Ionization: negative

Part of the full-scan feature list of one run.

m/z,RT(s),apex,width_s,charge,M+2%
342.114,56,5.2e2,3,-,-
698.218,56,4.5e2,4,-,-
242.078,56,4.3e2,3,-,-
404.106,56,3.8e2,5,-,-
377.088,56,2.1e2,5,-,-
179.055,56,1.4e2,4,-,-
469.004,56,9.1e1,4,-,-
323.031,56,8.9e1,7,-,-
145.063,56,7.8e1,4,-,-
106.982,56,7.0e1,5,-,-
465.990,56,4.5e1,7,-,-
553.036,56,2.7e1,4,-,-
452.138,57,9.5e1,5,-,-
1161.276,57,7.5e1,4,-,-
945.120,57,4.7e1,8,-,-
133.013,58,3.3e2,8,-,-
115.004,58,2.2e2,13,-,-
383.991,58,5.0e1,7,-,-
579.034,58,4.8e1,11,-,-
196.973,59,5.5e1,11,-,-
482.992,59,2.4e1,9,-,-
100.968,60,1.1e2,13,-,-
216.977,60,4.4e1,12,-,-
385.991,60,2.3e1,8,-,-
605.022,61,5.0e1,4,-,-
250.942,62,3.2e1,9,-,-
246.933,63,3.6e1,6,-,-
215.908,64,3.0e1,12,-,-
250.946,64,2.9e1,8,-,-
324.950,64,2.5e1,8,-,-
302.949,64,2.3e1,5,-,-
216.905,65,8.3e1,14,-,-
210.906,65,5.5e1,12,-,-
215.904,65,4.1e1,11,-,-
214.904,66,6.7e1,11,-,-
213.904,66,6.1e1,11,-,-
322.955,67,5.5e1,13,-,-
218.909,67,4.7e1,11,-,-
212.905,67,3.6e1,12,-,-
404.786,67,3.1e1,11,-,-
405.790,67,2.5e1,9,-,-
400.786,68,3.4e1,6,-,-
401.784,68,2.3e1,9,-,-
250.946,71,3.0e1,7,-,-
175.025,72,9.3e1,4,-,-
565.041,72,4.6e1,14,-,-
248.943,72,3.7e1,14,-,-
210.043,75,3.2e2,4,-,-
106.981,75,1.5e2,4,-,-
122.968,75,2.6e1,9,-,-
146.899,77,2.6e1,24,-,-
503.161,78,4.3e1,4,-,-
164.896,80,5.2e1,36,-,-
254.081,81,3.6e1,8,-,-
620.017,81,2.5e1,7,-,-
359.996,85,7.2e1,5,-,-
358.987,85,6.2e1,10,-,-
427.962,85,3.7e1,13,-,-
725.004,85,2.9e1,5,-,-
429.955,85,2.8e1,7,-,-
160.008,85,2.3e1,6,-,-
540.056,86,5.5e2,3,-,-
306.076,86,4.8e2,6,1,-
669.080,86,2.1e2,4,-,-
272.089,86,1.9e2,5,-,-
361.998,86,1.4e2,9,-,-
671.076,86,1.0e2,4,-,-
667.076,86,8.5e1,5,-,-
307.079,86,8.3e1,7,-,-
430.958,86,5.2e1,6,-,-
143.047,86,5.1e1,5,-,-
432.954,86,3.8e1,11,-,-
678.908,86,2.9e1,6,-,-
625.986,87,1.5e2,3,-,-
551.022,87,1.2e2,7,-,-
732.083,87,1.1e2,3,-,-
452.134,87,1.0e2,4,-,-
554.024,87,6.7e1,4,1,-
621.987,87,5.2e1,3,-,-
191.018,88,4.1e2,6,1,-
111.008,88,4.0e2,6,-,-
318.902,88,3.3e2,5,-,-
316.900,88,2.5e2,5,-,-
315.902,88,2.4e2,5,-,-
312.900,88,2.2e2,8,-,-
320.903,88,1.6e2,4,-,-
317.901,88,1.3e2,7,-,-
314.900,88,1.3e2,5,-,-
404.947,88,1.1e2,5,-,-
440.968,88,8.3e1,4,-,-
160.893,88,7.9e1,39,-,-
683.915,88,7.4e1,6,-,-
129.020,88,7.3e1,5,-,-
403.946,88,6.2e1,5,-,-
248.941,88,6.1e1,7,-,-
246.938,88,5.9e1,21,-,-
156.895,88,5.6e1,22,-,-
158.894,88,4.9e1,59,-,-
154.998,88,3.9e1,4,-,-
461.792,88,3.6e1,8,-,-
680.908,88,3.3e1,4,-,-
302.894,88,2.5e1,6,-,-
438.968,89,2.0e2,6,-,-
312.903,89,1.7e2,8,-,-
162.894,89,1.1e2,26,-,-
435.959,89,7.0e1,4,-,-
159.894,89,6.8e1,72,-,-
156.897,89,6.1e1,12,-,-
161.895,89,5.6e1,24,-,-
546.832,89,4.4e1,4,-,-
458.796,89,3.7e1,7,-,-
464.793,89,2.8e1,8,-,-
550.836,89,2.6e1,6,-,-
247.940,89,2.4e1,11,-,-
314.995,94,1.1e2,5,-,-
122.969,94,4.4e1,7,-,-
458.888,94,3.8e1,5,-,-
128.033,95,4.6e2,7,-,-
312.998,95,2.6e2,6,-,-
310.996,95,1.0e2,4,-,-
273.927,95,8.2e1,6,-,-
271.926,95,6.5e1,7,-,-
270.926,95,5.3e1,4,-,-
129.039,95,5.2e1,7,-,-
269.926,95,4.2e1,4,-,-
495.963,95,3.7e1,5,-,-
185.971,95,2.2e1,7,-,-
275.928,96,4.1e1,8,-,-
250.943,102,3.2e1,35,-,-
120.997,108,6.7e1,5,-,-
267.058,108,3.9e1,4,-,-
391.936,108,3.7e1,5,-,-
392.932,108,2.7e1,8,-,-
352.980,109,2.0e2,5,-,-
346.981,109,1.5e2,4,-,-
354.981,109,8.5e1,4,-,-
474.863,109,7.6e1,4,-,-
477.861,109,7.2e1,5,-,-
122.970,109,6.2e1,8,-,-
269.053,109,4.6e1,5,-,-
473.858,109,4.6e1,4,-,-
394.925,109,2.5e1,6,-,-
611.145,111,6.6e2,5,1,18
667.065,111,1.5e2,4,-,-
669.066,111,7.6e1,4,-,-
117.019,111,7.4e1,3,-,-
739.025,111,2.8e1,4,-,-
246.939,113,3.0e1,14,-,-
161.894,114,4.5e1,54,-,-
156.895,116,3.8e1,21,-,-
308.081,116,3.7e1,6,-,-
246.936,120,3.1e1,36,-,-
466.151,129,3.7e1,4,-,-
660.065,130,1.1e2,5,-,-
665.071,130,1.1e2,5,-,-
361.006,130,9.7e1,4,-,-
363.004,130,4.3e1,5,-,-
303.072,131,4.9e2,6,-,-
430.957,131,4.9e1,7,-,-
445.969,131,4.6e1,6,-,-
643.115,135,4.1e1,7,-,-
536.112,137,1.5e3,4,1,17
661.998,137,5.0e1,4,-,-
164.894,138,3.7e1,43,-,-
146.900,140,2.5e1,38,-,-
464.072,142,4.6e2,4,-,-
113.025,145,5.9e1,3,-,-
445.964,146,1.0e2,4,-,-
450.966,146,8.0e1,3,-,-
356.991,146,5.1e1,4,-,-
101.025,146,4.9e1,3,-,-
141.020,147,3.3e1,6,-,-
341.094,151,3.5e1,5,-,-
162.895,152,5.9e1,14,-,-
479.040,153,3.3e2,5,-,-
477.028,153,2.6e2,5,1,-
122.970,153,6.1e1,19,-,-
493.025,153,3.2e1,4,-,-
111.009,154,6.9e1,3,-,-
156.895,154,4.3e1,36,-,-
483.035,157,2.7e1,6,-,-
306.081,157,2.6e1,5,-,-
768.165,161,3.0e2,3,1,-
281.954,162,3.2e2,3,-,-
353.918,162,2.4e2,3,-,-
283.951,162,1.9e2,3,-,-
351.916,162,1.9e2,3,-,-
350.916,162,1.8e2,3,-,-
791.963,162,1.4e2,3,-,-
182.047,162,4.9e1,3,-,-
566.924,162,4.3e1,4,-,-
518.926,163,2.5e1,10,-,-
306.081,172,2.4e1,7,-,-
708.194,173,1.3e2,4,-,-
246.936,173,2.7e1,6,-,-
570.093,174,2.4e1,3,-,-
713.228,175,2.9e2,4,-,-
325.092,177,4.2e1,6,-,-
164.897,178,3.7e1,12,-,-
160.893,182,5.3e1,120,-,-
144.893,185,2.3e1,6,-,-
469.025,186,1.3e2,6,-,-
122.971,186,3.4e1,10,-,-
478.033,187,2.2e2,3,2,-
477.025,187,1.2e2,6,2,-
470.031,187,9.5e1,5,-,-
859.112,187,8.5e1,5,-,-
461.532,187,8.1e1,4,-,-
877.119,187,7.9e1,3,-,-
841.103,187,7.2e1,6,-,-
476.016,187,7.1e1,6,2,-
663.066,187,6.0e1,5,-,-
462.537,187,5.8e1,4,-,-
875.112,187,5.7e1,6,-,-
861.119,187,5.2e1,6,-,-
661.054,187,4.6e1,7,-,-
161.894,187,3.7e1,32,-,-
827.114,187,2.8e1,6,-,-
515.950,187,2.6e1,3,-,-
873.095,188,3.3e1,7,-,-
164.895,190,4.1e1,52,-,-
246.941,190,2.6e1,16,-,-
159.894,192,4.5e1,78,-,-
161.890,193,3.1e1,8,-,-
486.026,194,3.8e2,6,-,-
179.069,194,3.4e2,3,-,-
544.973,194,7.9e1,4,-,-
874.087,194,2.3e1,8,-,-
471.151,195,4.8e2,7,1,7
443.052,195,9.4e1,5,-,-
122.969,195,7.7e1,7,-,-
546.966,195,5.6e1,6,-,-
527.071,195,2.8e1,9,-,-
486.039,196,1.1e2,7,-,-
493.106,201,1.7e3,3,-,-
494.106,201,1.6e3,3,-,-
619.984,201,9.4e1,3,-,-
996.085,202,7.5e1,7,-,-
571.938,202,4.5e1,4,-,-
448.060,203,1.1e3,3,-,-
449.053,203,7.7e2,4,-,-
156.896,203,3.6e1,21,-,-
512.062,204,1.1e2,6,-,-
551.180,204,5.6e1,3,-,-
533.174,207,3.0e1,7,-,-
771.199,210,9.7e2,5,1,-
855.136,211,8.1e1,3,-,-
873.125,211,5.2e1,4,-,-
755.207,212,3.5e3,4,1,14
857.135,212,1.3e2,6,-,-
813.121,212,8.8e1,6,-,-
248.939,212,2.8e1,40,-,-
880.066,213,2.7e1,7,-,-
609.147,214,1.5e3,4,1,-
161.894,215,3.3e1,19,-,-
246.940,216,2.3e1,8,-,-
156.895,217,3.5e1,38,-,-
250.944,218,2.6e1,14,-,-
146.900,221,3.4e1,28,-,-
771.201,222,1.8e3,3,1,-
899.085,222,5.7e1,5,-,-
873.114,222,4.6e1,5,-,-
917.088,222,3.8e1,5,-,-
827.132,222,3.6e1,10,-,-
739.208,223,2.1e4,4,1,7
841.139,223,4.7e2,6,-,-
885.106,223,3.1e2,3,-,-
883.101,223,2.6e2,3,-,-
843.139,223,2.4e2,6,-,-
879.106,223,1.8e2,3,-,-
887.113,223,1.6e2,3,-,-
793.134,223,5.5e1,5,-,-
158.896,224,2.4e1,4,-,-
434.062,225,5.8e2,3,-,-
515.169,225,1.8e2,3,-,-
375.146,225,4.6e1,7,-,-
193.050,227,6.9e1,3,-,-
161.893,227,3.1e1,26,-,-
355.105,228,9.0e1,3,-,-
158.892,230,3.3e1,26,-,-
144.898,230,2.7e1,12,-,-
593.152,231,9.9e2,3,-,-
695.084,232,3.3e1,4,-,-
477.063,233,4.7e2,5,-,-
775.175,233,1.6e2,5,-,-
509.055,234,1.8e2,5,-,-
755.205,235,3.9e3,3,1,-
389.123,235,1.1e3,8,-,-
551.177,235,8.4e2,3,1,-
1233.277,235,3.2e2,5,1,-
679.065,236,7.3e1,13,-,-
121.029,237,1.3e2,4,-,-
1271.218,237,4.3e1,6,-,-
609.147,238,4.7e4,4,1,-
693.115,238,1.9e3,4,-,-
1217.288,238,1.2e3,4,-,-
607.131,238,8.9e2,8,-,-
711.074,238,7.8e2,5,1,50
1344.191,238,3.5e2,5,-,-
623.132,238,2.7e2,5,1,-
709.077,238,2.6e2,6,1,-
752.041,238,2.1e2,4,-,-
751.040,238,1.9e2,4,-,-
1273.215,238,1.9e2,4,-,-
737.030,238,1.8e2,4,-,-
625.145,238,1.7e2,4,-,-
445.083,238,1.4e2,5,-,-
756.045,238,1.4e2,4,-,-
734.030,238,1.4e2,3,-,-
735.029,238,1.4e2,5,-,-
609.527,238,1.3e2,5,-,-
841.081,238,9.0e1,8,-,-
739.036,238,8.3e1,8,-,-
833.010,238,7.7e1,7,-,-
783.033,238,7.0e1,4,-,-
732.027,238,4.6e1,4,-,-
749.031,239,1.6e2,6,-,-
759.037,239,4.2e1,6,-,-
804.960,239,2.4e1,9,-,-
551.179,240,3.3e2,4,-,-
812.991,240,7.1e1,7,-,-
355.106,240,5.0e1,6,-,-
879.325,241,3.4e1,5,-,-
755.206,243,4.8e2,4,-,-
579.138,244,1.9e2,3,-,-
156.897,244,3.5e1,10,-,-
146.899,245,2.7e1,12,-,-
389.124,249,3.0e2,4,-,-
659.122,250,1.2e3,4,1,-
551.178,250,1.0e2,10,-,-
683.090,250,2.4e1,5,-,-
888.112,251,5.0e1,4,-,-
793.132,251,4.9e1,5,-,-
739.212,252,1.1e4,6,1,9
1188.323,254,2.7e3,3,1,-
915.281,254,2.5e3,3,-,-
277.130,254,2.0e2,5,-,-
235.119,254,1.6e2,4,-,-
593.527,254,1.6e2,5,-,-
609.153,254,1.3e2,7,-,-
178.844,254,3.3e1,7,-,-
593.152,255,5.1e4,4,1,2
739.046,255,3.9e2,4,-,-
737.043,255,3.1e2,4,1,-
736.045,255,2.4e2,4,-,-
733.049,255,2.3e2,4,-,-
735.046,255,1.7e2,4,-,-
743.081,255,6.3e1,5,-,-
607.123,255,4.9e1,8,-,-
592.145,255,3.1e1,6,-,-
695.082,256,3.7e2,4,-,-
697.081,256,1.7e2,7,-,-
692.076,256,1.2e2,5,-,-
664.221,256,8.3e1,6,1,-
694.077,256,6.4e1,8,-,-
769.055,258,3.6e2,7,1,-
763.051,258,1.6e2,5,-,-
178.839,258,2.5e1,10,-,-
623.162,259,1.9e4,4,1,-
771.088,259,5.6e2,4,-,-
768.056,259,2.0e2,4,-,-
676.076,259,1.5e2,3,-,-
765.053,259,1.4e2,3,-,-
371.099,261,3.0e2,3,-,-
613.121,262,1.3e2,5,-,-
159.894,263,4.0e1,48,-,-
702.941,267,2.8e1,8,-,-
477.063,268,6.4e4,4,-,-
479.062,268,3.5e3,4,-,-
477.590,268,1.5e3,4,-,-
1489.132,268,1.4e3,4,1,-
955.140,268,1.3e3,4,1,-
480.078,268,1.1e3,4,-,-
557.028,268,7.2e2,4,-,-
1087.225,268,6.2e2,3,-,-
1011.059,268,4.9e2,5,1,62
509.063,268,4.1e2,5,-,-
481.073,268,3.7e2,4,-,-
604.949,268,2.8e2,5,-,-
601.953,268,1.5e2,4,-,-
639.122,268,1.5e2,4,1,-
977.119,268,1.5e2,4,-,-
259.013,268,1.5e2,6,-,-
331.025,268,1.4e2,3,-,-
603.952,268,1.4e2,4,-,-
606.952,268,1.2e2,5,-,-
283.002,268,1.2e2,4,-,-
525.053,268,9.4e1,4,-,-
1006.067,268,8.5e1,4,-,-
624.963,268,7.5e1,4,-,-
543.053,268,6.4e1,7,-,-
491.048,268,5.9e1,4,-,-
447.268,268,3.0e1,4,-,-
1061.033,268,3.0e1,4,-,-
464.073,269,1.6e2,3,-,-
609.150,269,1.2e2,5,-,-
575.977,269,8.5e1,6,-,-
463.053,269,7.8e1,9,-,-
632.956,269,4.9e1,6,-,-
1047.035,269,2.6e1,4,-,-
